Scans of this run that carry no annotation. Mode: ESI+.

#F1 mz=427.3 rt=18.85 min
(155.4,61);(159.0,113);(180.1,61);(219.2,61);(226.9,338);(293.3,62);(302.9,65);(315.3,62);(321.0,59);(380.4,61);(397.1,75);(414.5,64);(427.1,82);(427.3,999)

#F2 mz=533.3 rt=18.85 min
(121.4,91);(130.0,136);(173.1,101);(217.1,78);(227.0,155);(266.0,83);(317.9,78);(453.8,86);(467.2,81);(496.3,93);(531.3,111);(531.4,166);(531.4,105);(533.3,999)

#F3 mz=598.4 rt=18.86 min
(185.1,104);(226.9,102);(228.2,92);(329.2,92);(336.3,108);(351.2,108);(362.9,137);(445.3,96);(467.1,98);(524.3,90);(563.2,90);(595.5,141);(598.4,999);(598.6,98)

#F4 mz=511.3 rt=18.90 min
(159.0,89);(211.1,87);(395.2,87);(434.9,95);(446.8,89);(469.0,91);(474.3,180);(495.4,84);(501.4,86);(506.1,97);(508.5,123);(509.5,86);(511.3,999);(511.5,102)

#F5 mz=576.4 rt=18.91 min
(173.1,86);(227.0,102);(237.0,98);(262.1,94);(269.2,92);(273.1,113);(306.9,98);(322.2,96);(371.2,138);(446.3,92);(511.3,107);(544.6,105);(572.9,100);(576.4,999)

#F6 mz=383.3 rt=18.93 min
(79.3,56);(115.1,67);(152.6,54);(177.0,66);(226.4,59);(239.2,63);(243.9,60);(256.1,54);(305.2,52);(372.3,57);(381.3,59);(381.3,56);(383.2,82);(383.3,999)

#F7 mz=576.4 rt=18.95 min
(133.8,93);(159.0,69);(243.9,74);(255.1,72);(371.2,91);(416.5,83);(437.2,74);(472.2,67);(493.7,69);(509.1,82);(573.4,151);(573.5,68);(574.4,99);(576.4,999)

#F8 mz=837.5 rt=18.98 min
(173.1,271);(206.2,132);(217.1,139);(221.2,149);(226.9,290);(250.2,186);(408.3,205);(538.9,130);(566.9,201);(704.9,171);(775.1,132);(777.7,120);(835.6,132);(837.6,999)

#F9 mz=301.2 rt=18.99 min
(136.3,52);(154.1,50);(158.8,43);(198.3,42);(214.6,42);(217.1,42);(219.5,54);(243.7,45);(283.2,84);(286.2,43);(292.1,48);(301.1,230);(301.2,79);(301.2,999)

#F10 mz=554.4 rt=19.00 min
(49.8,85);(132.5,83);(133.1,86);(135.2,80);(171.1,159);(173.1,441);(259.7,99);(263.2,85);(301.2,999);(302.2,109);(551.3,102);(551.4,99);(551.8,145);(554.4,339)

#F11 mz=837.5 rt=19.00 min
(173.1,322);(221.2,154);(226.9,128);(250.2,164);(266.2,166);(362.3,154);(408.3,480);(449.3,143);(455.3,250);(455.3,237);(702.9,137);(777.7,143);(835.5,135);(837.6,999)

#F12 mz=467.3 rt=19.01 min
(141.1,88);(219.1,76);(294.1,74);(296.0,79);(296.4,69);(301.2,79);(313.5,74);(319.0,98);(391.7,72);(428.1,74);(449.1,86);(465.3,120);(465.4,98);(467.3,999)

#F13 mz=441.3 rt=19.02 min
(95.2,84);(123.1,84);(175.1,91);(195.1,86);(272.2,91);(360.9,92);(371.2,207);(381.7,104);(438.2,147);(439.2,130);(439.3,101);(439.4,92);(441.2,87);(441.3,999)

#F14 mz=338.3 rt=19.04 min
(79.8,60);(153.1,75);(156.1,113);(163.2,68);(170.2,91);(184.2,78);(198.2,60);(254.2,78);(282.3,88);(296.3,62);(303.3,70);(321.3,269);(323.3,63);(338.3,999)

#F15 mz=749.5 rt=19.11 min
(159.0,87);(198.0,89);(226.9,147);(275.2,84);(302.2,86);(307.3,89);(317.2,86);(540.9,87);(677.3,86);(709.2,84);(713.0,86);(745.2,94);(746.6,97);(749.5,999)

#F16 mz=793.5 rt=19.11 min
(123.1,107);(144.4,115);(206.2,113);(226.9,283);(301.2,111);(320.9,130);(321.2,113);(326.9,113);(362.9,179);(455.3,256);(519.3,107);(625.4,104);(793.5,999);(793.7,119)

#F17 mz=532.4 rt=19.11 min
(66.5,121);(135.0,145);(159.0,192);(174.1,134);(188.1,124);(226.9,231);(362.9,152);(430.9,179);(463.2,129);(496.8,131);(529.9,147);(530.4,181);(532.4,999);(532.6,134)

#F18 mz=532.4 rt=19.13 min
(57.4,79);(173.1,97);(195.1,65);(201.1,62);(227.0,64);(250.2,105);(399.2,67);(446.1,73);(485.4,58);(529.4,75);(530.4,112);(530.5,58);(532.4,999);(532.4,62)

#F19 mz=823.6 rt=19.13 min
(101.1,79);(198.0,88);(201.1,73);(227.0,143);(227.0,84);(228.0,81);(266.0,164);(333.9,76);(362.9,81);(456.3,73);(689.4,89);(707.5,74);(823.6,999);(823.9,73)

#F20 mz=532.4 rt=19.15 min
(46.8,58);(58.4,76);(159.0,59);(198.0,72);(227.0,125);(267.3,71);(376.8,62);(431.4,62);(433.4,73);(465.4,63);(529.3,101);(529.4,70);(530.4,92);(532.4,999)

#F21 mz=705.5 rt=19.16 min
(114.2,64);(159.0,126);(168.6,85);(217.1,101);(226.9,311);(266.0,64);(301.2,77);(362.9,95);(427.1,64);(430.9,115);(566.9,81);(660.4,68);(703.4,68);(705.5,999)

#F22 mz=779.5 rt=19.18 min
(49.3,83);(125.7,91);(130.0,88);(159.0,138);(226.9,334);(294.9,220);(362.9,124);(371.2,84);(430.9,169);(549.0,89);(583.9,93);(775.6,95);(776.7,88);(779.5,999)

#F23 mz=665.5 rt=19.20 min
(151.1,69);(217.1,80);(273.1,70);(309.2,67);(311.3,76);(315.2,150);(327.2,79);(463.2,70);(469.3,112);(661.4,77);(662.4,273);(663.5,252);(663.6,97);(665.5,999)

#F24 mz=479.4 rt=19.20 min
(102.2,68);(225.1,89);(315.2,70);(321.3,118);(375.6,69);(395.2,75);(421.4,155);(441.3,118);(461.4,229);(462.4,130);(463.4,97);(477.3,70);(477.4,88);(479.4,999)

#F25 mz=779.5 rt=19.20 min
(118.1,78);(139.1,76);(149.6,89);(226.9,98);(294.9,78);(301.2,77);(543.4,71);(571.2,71);(641.2,87);(763.6,71);(775.7,69);(777.5,88);(779.5,999);(779.8,70)

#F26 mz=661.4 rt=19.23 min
(217.1,64);(300.3,50);(307.0,49);(315.2,53);(371.3,63);(454.8,50);(466.3,60);(510.3,61);(525.3,51);(658.4,100);(658.5,61);(659.5,93);(661.5,999);(661.6,66)

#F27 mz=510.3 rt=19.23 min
(244.1,97);(270.0,95);(294.9,84);(439.1,107);(441.3,89);(449.2,84);(449.4,134);(490.8,88);(499.4,89);(507.3,143);(507.4,138);(508.5,109);(510.2,86);(510.3,999)

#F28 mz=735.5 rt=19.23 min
(124.0,88);(160.1,90);(217.1,95);(218.1,86);(226.9,90);(295.0,86);(301.2,107);(327.2,183);(374.9,93);(453.1,86);(732.5,84);(732.6,107);(733.5,155);(735.5,999)

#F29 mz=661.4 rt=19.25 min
(136.1,82);(142.9,78);(217.1,82);(222.2,78);(261.1,173);(262.1,93);(439.2,90);(559.0,77);(594.4,91);(615.9,90);(658.4,93);(658.8,83);(658.9,87);(661.4,999)

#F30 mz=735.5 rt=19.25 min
(125.1,90);(159.0,98);(226.9,163);(236.1,85);(265.8,89);(327.2,121);(334.0,87);(424.5,101);(447.9,105);(456.3,85);(475.4,224);(733.6,112);(735.5,999);(735.6,124)

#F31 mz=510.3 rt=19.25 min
(82.9,65);(95.2,68);(158.7,74);(161.1,71);(203.2,78);(242.1,68);(441.3,121);(445.3,81);(455.3,76);(466.3,92);(507.4,137);(507.7,63);(510.3,999);(510.5,67)

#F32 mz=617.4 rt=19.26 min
(130.0,105);(173.1,188);(173.1,80);(183.1,93);(217.1,85);(353.1,83);(499.4,79);(518.3,79);(614.5,143);(615.4,115);(615.5,128);(615.5,91);(617.1,76);(617.4,999)

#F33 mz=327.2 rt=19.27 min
(55.1,78);(83.3,83);(84.0,96);(139.1,78);(181.9,74);(186.2,81);(260.0,87);(261.1,139);(262.9,74);(296.9,94);(312.2,78);(320.9,69);(327.1,74);(327.2,999)

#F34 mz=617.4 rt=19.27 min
(59.9,87);(110.2,80);(130.0,123);(139.2,74);(217.1,186);(299.3,77);(371.2,87);(567.4,77);(580.3,85);(613.2,96);(613.9,104);(614.5,104);(614.8,77);(617.4,999)

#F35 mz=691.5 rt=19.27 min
(92.9,83);(159.0,143);(162.3,94);(181.9,78);(217.1,109);(309.2,83);(340.3,81);(411.1,80);(489.0,81);(531.9,80);(574.3,86);(689.2,81);(689.6,87);(691.5,999)

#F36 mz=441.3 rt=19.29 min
(73.0,42);(185.1,43);(223.8,42);(292.9,42);(300.3,40);(351.7,42);(371.2,96);(383.3,37);(385.6,42);(438.2,62);(438.4,63);(439.2,40);(439.2,50);(441.3,999)

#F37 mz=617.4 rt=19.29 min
(75.5,85);(173.1,252);(198.0,80);(217.1,130);(293.3,87);(315.1,81);(350.6,75);(371.7,75);(426.3,77);(613.9,75);(614.6,84);(615.1,82);(615.5,99);(617.4,999)

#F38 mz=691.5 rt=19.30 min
(83.8,77);(266.0,80);(284.9,82);(330.2,77);(386.2,77);(540.9,69);(543.4,72);(560.9,74);(633.4,78);(657.4,72);(689.4,125);(689.5,74);(691.5,999);(691.6,78)

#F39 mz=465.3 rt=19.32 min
(133.1,67);(175.1,84);(179.2,64);(191.2,101);(200.2,72);(203.1,73);(231.2,65);(266.0,95);(303.2,64);(364.8,75);(395.2,64);(409.4,112);(424.1,68);(465.3,999)

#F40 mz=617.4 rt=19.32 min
(69.6,62);(173.1,215);(217.1,158);(226.9,95);(345.2,70);(415.3,61);(497.9,65);(551.2,70);(614.4,65);(614.5,70);(615.5,73);(615.6,65);(617.4,999);(617.5,65)

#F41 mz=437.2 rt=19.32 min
(53.2,96);(181.4,103);(193.7,85);(243.1,84);(301.3,82);(339.3,94);(357.4,78);(371.2,209);(371.2,80);(384.9,89);(395.3,92);(435.3,82);(437.2,999);(437.4,131)

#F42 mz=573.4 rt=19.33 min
(58.2,73);(163.1,89);(226.9,111);(248.7,74);(295.1,73);(301.0,109);(301.2,77);(345.2,84);(365.8,73);(371.2,119);(476.4,101);(570.4,76);(573.4,999);(573.5,164)

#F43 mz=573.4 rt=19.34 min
(173.1,87);(206.1,60);(230.0,49);(317.2,57);(345.2,50);(371.2,69);(393.2,78);(421.2,50);(435.1,54);(474.7,58);(507.1,62);(510.4,62);(570.8,50);(573.4,999)

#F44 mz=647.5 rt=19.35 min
(123.8,93);(137.1,97);(159.0,180);(203.1,99);(217.1,97);(227.0,123);(362.9,129);(441.0,118);(441.1,102);(479.6,104);(627.5,95);(645.4,125);(645.6,100);(647.5,999)

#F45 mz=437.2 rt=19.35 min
(61.7,107);(153.7,113);(184.9,103);(195.1,99);(226.4,97);(320.9,117);(357.4,117);(369.3,101);(371.2,157);(385.2,95);(435.4,143);(437.0,111);(437.2,999);(437.4,173)

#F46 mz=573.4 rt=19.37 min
(141.0,61);(159.0,102);(173.1,87);(291.3,65);(302.1,59);(346.2,71);(439.3,74);(517.5,83);(527.4,88);(540.3,76);(552.4,65);(555.4,65);(570.4,66);(573.4,999)

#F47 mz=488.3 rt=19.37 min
(130.0,93);(149.0,102);(149.1,141);(153.0,127);(242.9,109);(258.2,102);(328.5,112);(330.6,105);(375.2,100);(444.3,123);(486.0,100);(486.0,150);(486.3,385);(488.3,999)

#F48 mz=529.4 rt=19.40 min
(91.0,86);(151.2,88);(243.0,115);(362.9,156);(423.3,86);(431.3,86);(431.9,86);(460.9,88);(465.3,102);(526.3,84);(527.4,109);(529.3,90);(529.4,999);(529.5,88)

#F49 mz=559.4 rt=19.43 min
(75.6,101);(93.8,89);(159.0,115);(185.1,105);(204.2,97);(328.9,95);(357.1,89);(493.1,91);(546.2,89);(554.9,113);(557.2,111);(557.4,124);(557.4,111);(559.4,999)

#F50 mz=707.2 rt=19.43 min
(136.1,36);(217.1,44);(226.9,83);(303.6,33);(359.1,29);(430.9,61);(498.9,34);(639.5,31);(705.1,61);(705.2,33);(705.5,56);(707.2,999);(707.4,30);(707.5,49)

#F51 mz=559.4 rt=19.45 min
(97.3,122);(173.1,105);(319.9,98);(353.9,131);(388.4,116);(451.3,94);(488.8,111);(494.0,102);(555.8,137);(555.9,113);(556.2,168);(557.5,150);(559.4,999);(559.5,131)

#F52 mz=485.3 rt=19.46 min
(130.0,93);(144.9,99);(441.3,127);(442.2,87);(442.3,313);(449.4,99);(452.1,89);(460.8,93);(482.3,112);(482.8,93);(483.3,127);(483.4,103);(483.4,237);(485.3,999)

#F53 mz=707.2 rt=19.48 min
(136.1,20);(226.9,23);(427.1,14);(431.9,17);(663.7,15);(672.4,19);(672.9,15);(703.7,15);(704.5,17);(705.1,20);(705.5,32);(705.6,17);(707.2,999);(707.5,17)

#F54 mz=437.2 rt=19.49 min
(49.9,80);(59.2,102);(196.2,89);(205.2,87);(287.1,91);(301.3,78);(315.2,78);(339.3,78);(357.4,93);(358.4,125);(371.2,134);(401.9,85);(435.3,114);(437.2,999)

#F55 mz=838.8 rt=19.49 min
(159.0,150);(173.1,955);(226.9,999);(230.2,102);(294.9,112);(421.3,102);(422.3,117);(430.9,141);(441.3,136);(498.9,131);(566.9,139);(702.9,178);(707.2,121);(838.5,102)

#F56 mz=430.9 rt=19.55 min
(70.3,73);(102.3,80);(149.0,76);(159.0,69);(160.2,62);(161.5,68);(185.1,69);(226.9,999);(228.0,113);(419.5,67);(422.8,78);(428.3,121);(429.3,89);(430.8,68)

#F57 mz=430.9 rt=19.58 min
(57.3,124);(117.8,140);(144.6,113);(147.1,115);(149.0,126);(159.0,133);(171.4,135);(226.9,999);(332.3,117);(363.3,108);(363.3,117);(414.3,122);(425.9,131);(429.3,186)

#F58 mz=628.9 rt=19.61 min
(172.6,221);(209.2,207);(212.1,239);(214.6,235);(241.1,216);(495.8,332);(566.3,212);(625.9,327);(626.9,221);(626.9,262);(627.3,322);(628.5,290);(628.9,999);(629.0,216)

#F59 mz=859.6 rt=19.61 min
(152.5,76);(226.9,93);(300.7,76);(315.0,69);(316.1,65);(316.2,68);(340.0,69);(362.9,69);(441.3,999);(442.3,298);(443.3,248);(657.8,69);(856.7,65);(856.8,76)

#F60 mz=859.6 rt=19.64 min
(52.5,71);(227.0,224);(332.3,89);(362.9,114);(366.9,71);(420.9,71);(430.9,93);(441.3,999);(442.3,475);(443.3,74);(447.9,84);(583.2,89);(583.9,91);(855.5,74)

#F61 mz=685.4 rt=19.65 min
(200.1,35);(217.1,29);(249.2,29);(395.3,32);(430.9,31);(533.3,30);(607.2,34);(617.5,31);(628.9,30);(650.4,35);(683.4,51);(683.5,30);(685.4,999);(685.6,42)

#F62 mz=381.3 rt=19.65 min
(49.4,52);(108.0,49);(149.6,57);(161.1,53);(227.0,68);(243.9,66);(270.2,57);(276.9,56);(335.9,62);(348.3,90);(366.1,51);(379.3,59);(381.2,79);(381.3,999)

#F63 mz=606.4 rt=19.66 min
(99.1,80);(130.0,110);(173.1,155);(227.0,201);(244.4,85);(266.0,83);(336.9,86);(337.2,94);(388.2,93);(539.0,82);(603.4,147);(603.9,143);(604.4,121);(606.4,999)

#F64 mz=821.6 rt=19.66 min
(88.6,111);(130.0,100);(161.1,100);(216.9,94);(217.1,121);(226.9,263);(230.9,92);(407.2,98);(430.9,125);(437.0,90);(758.7,100);(804.6,136);(819.4,94);(821.6,999)

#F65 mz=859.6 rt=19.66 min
(106.5,57);(159.0,87);(163.0,58);(214.0,58);(226.9,214);(248.6,69);(334.4,57);(354.5,59);(362.9,163);(441.3,999);(442.3,403);(443.3,71);(498.9,97);(499.4,57)

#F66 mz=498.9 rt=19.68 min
(77.6,100);(133.1,89);(135.9,91);(159.0,149);(217.1,89);(226.9,999);(228.0,102);(294.9,113);(320.9,87);(362.9,203);(408.3,87);(431.0,91);(467.0,89);(496.8,93)

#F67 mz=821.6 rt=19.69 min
(156.1,122);(161.1,109);(187.0,151);(346.1,98);(399.2,107);(401.9,116);(402.4,107);(459.0,116);(461.3,134);(463.4,105);(680.5,100);(685.4,209);(819.6,149);(821.6,999)

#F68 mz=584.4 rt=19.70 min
(106.7,72);(110.1,74);(150.9,97);(159.0,83);(227.0,151);(267.0,79);(349.7,74);(378.9,90);(430.9,79);(446.8,81);(448.9,85);(573.4,78);(582.3,81);(584.4,999)

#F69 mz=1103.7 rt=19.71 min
(102.6,98);(159.0,100);(242.9,100);(440.4,110);(441.3,378);(442.3,195);(469.3,108);(502.9,118);(566.9,106);(587.0,100);(685.4,999);(686.4,526);(687.4,166);(1103.8,149)

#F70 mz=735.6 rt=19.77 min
(159.0,155);(226.9,403);(243.9,104);(362.9,92);(447.9,81);(456.4,81);(498.9,78);(563.1,79);(673.4,85);(702.9,128);(733.5,308);(735.2,85);(735.5,141);(735.6,999)

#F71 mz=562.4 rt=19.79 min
(159.0,131);(227.0,179);(282.1,55);(294.9,60);(362.9,147);(430.9,361);(526.3,52);(551.9,64);(559.4,73);(559.5,94);(559.9,60);(560.4,55);(560.5,124);(562.4,999)

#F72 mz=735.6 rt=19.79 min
(159.0,167);(226.9,508);(236.1,144);(243.9,181);(362.9,102);(430.9,177);(474.4,235);(498.9,144);(517.4,100);(701.4,97);(733.5,526);(733.7,136);(735.5,120);(735.6,999)

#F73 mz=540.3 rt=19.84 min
(171.0,57);(177.1,77);(227.0,64);(266.0,68);(401.9,55);(441.3,120);(442.3,62);(446.9,55);(473.1,60);(518.2,53);(537.3,59);(537.9,65);(540.4,999);(540.5,55)

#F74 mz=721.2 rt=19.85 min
(139.5,132);(159.0,167);(227.0,290);(241.0,95);(447.9,205);(540.9,95);(565.4,102);(583.9,158);(685.1,93);(685.4,999);(719.5,114);(721.0,91);(721.2,150);(721.4,175)

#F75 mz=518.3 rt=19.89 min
(72.3,84);(190.4,96);(197.0,84);(227.0,177);(299.1,82);(315.0,81);(333.1,92);(380.9,77);(451.1,77);(507.3,85);(515.4,115);(515.4,126);(516.4,95);(518.3,999)

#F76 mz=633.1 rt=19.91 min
(101.0,47);(122.1,38);(159.0,158);(227.0,324);(265.9,37);(294.9,37);(325.2,43);(362.9,298);(373.1,54);(419.1,42);(430.9,170);(631.4,146);(633.1,999);(633.4,60)

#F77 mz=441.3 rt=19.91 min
(216.2,58);(239.9,84);(363.2,66);(370.8,76);(371.2,142);(372.9,58);(399.3,93);(401.2,66);(438.2,131);(438.4,59);(439.2,73);(439.4,64);(440.9,58);(441.3,999)

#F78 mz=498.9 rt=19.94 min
(112.2,90);(159.0,355);(162.7,96);(184.9,115);(193.3,103);(227.0,999);(294.9,114);(325.0,90);(362.9,214);(371.2,119);(441.3,145);(496.3,946);(496.8,655);(497.3,205)

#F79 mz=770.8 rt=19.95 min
(159.0,195);(177.5,84);(227.0,999);(289.0,81);(362.9,229);(430.9,247);(498.9,256);(532.8,81);(566.9,241);(633.1,99);(634.2,81);(634.9,167);(702.9,96);(767.7,86)

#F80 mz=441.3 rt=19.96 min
(76.9,74);(152.0,72);(159.0,76);(266.7,71);(282.7,72);(285.4,88);(315.2,87);(371.2,121);(398.1,74);(409.2,84);(421.4,79);(438.2,129);(439.2,72);(441.3,999)

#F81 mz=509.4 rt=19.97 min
(96.1,123);(237.2,107);(371.2,209);(372.2,155);(394.2,146);(439.1,146);(440.2,116);(441.3,398);(442.0,137);(442.3,150);(445.1,109);(467.3,152);(506.4,116);(509.4,999)

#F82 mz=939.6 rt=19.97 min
(227.0,344);(228.0,161);(266.0,129);(280.1,92);(325.2,92);(398.2,90);(430.9,229);(509.4,348);(511.4,90);(566.9,157);(634.9,155);(741.9,115);(939.6,999);(939.9,115)

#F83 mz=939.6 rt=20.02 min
(107.0,144);(159.0,129);(180.9,120);(226.9,295);(362.9,209);(363.9,106);(430.9,224);(509.4,131);(566.9,106);(656.9,98);(669.2,133);(671.0,98);(770.8,116);(939.6,999)

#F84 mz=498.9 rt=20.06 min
(159.0,163);(160.0,92);(182.7,85);(218.1,103);(227.0,999);(228.0,129);(294.9,93);(362.9,193);(366.9,77);(430.9,102);(432.9,79);(441.3,147);(466.8,87);(476.4,95)

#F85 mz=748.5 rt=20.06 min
(159.0,119);(197.4,93);(206.1,125);(210.9,73);(227.0,116);(242.9,73);(282.9,75);(366.9,72);(380.3,75);(446.9,72);(658.5,88);(685.4,102);(745.8,81);(748.5,999)

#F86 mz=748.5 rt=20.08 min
(61.3,74);(115.2,93);(159.0,77);(226.9,80);(301.2,91);(363.9,107);(496.3,76);(498.9,87);(525.4,87);(543.4,74);(685.4,271);(701.5,82);(745.0,82);(748.5,999)

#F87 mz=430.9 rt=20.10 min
(159.0,219);(173.1,53);(181.7,54);(203.7,60);(226.7,62);(227.0,999);(229.0,67);(278.0,75);(294.9,99);(373.8,59);(428.3,59);(429.2,72);(430.9,72);(431.3,79)

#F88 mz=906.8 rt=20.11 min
(227.0,999);(309.8,108);(362.9,166);(430.9,238);(498.9,138);(566.9,132);(634.9,225);(701.2,119);(702.8,158);(770.8,143);(837.6,110);(837.6,110);(838.6,147);(838.9,151)

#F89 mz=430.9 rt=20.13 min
(57.7,54);(159.0,168);(177.2,52);(185.7,53);(204.2,53);(227.0,999);(228.0,191);(294.9,83);(410.4,110);(415.3,101);(428.4,79);(429.3,72);(430.8,131);(431.3,77)

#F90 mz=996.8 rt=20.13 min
(159.0,102);(160.9,82);(226.9,178);(362.9,86);(430.9,97);(449.4,133);(488.9,76);(498.9,93);(509.4,999);(510.4,210);(511.4,99);(514.9,105);(856.0,76);(996.8,153)

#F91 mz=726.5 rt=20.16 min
(252.2,145);(259.2,134);(276.3,567);(498.5,158);(509.4,132);(530.5,132);(546.5,343);(685.4,999);(686.4,503);(687.4,124);(691.0,145);(708.5,364);(709.5,222);(722.5,138)

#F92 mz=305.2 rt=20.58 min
(125.9,96);(173.5,100);(190.9,139);(197.9,142);(208.9,93);(220.9,91);(224.5,96);(226.9,105);(236.9,113);(262.9,221);(263.9,288);(280.9,160);(300.3,106);(305.2,999)

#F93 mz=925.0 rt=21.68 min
(77.1,29);(133.5,33);(167.0,32);(232.9,29);(329.0,29);(351.8,31);(678.0,85);(790.0,122);(790.1,29);(791.0,49);(879.3,29);(922.0,999);(922.2,57);(923.0,348)

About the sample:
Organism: Peltigera hymenina (lichen)
Acquired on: maXis
Preparation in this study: Lichen surface scraped with a needle, extracted with organic solvent (50:50 acetonitrile/water), analysed by UHPLC on a C18 column with Maxis Q-TOF, positive ESI, data-dependent MS/MS.
Study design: Surface scrapes from 110 spots of a single Peltigera lichen piece were extracted and analysed by LC-MS/MS to map small molecules and assign them to the microbial producers. The runs are spatial samples of one specimen, with no treatment groups.
This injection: method: UHPLC C18, Maxis Q-TOF, positive ESI; material: lichen surface scrape; extract: 50:50 acetonitrile/water
Project: Peltigera sp Lichen Average Surface Scrape
Repository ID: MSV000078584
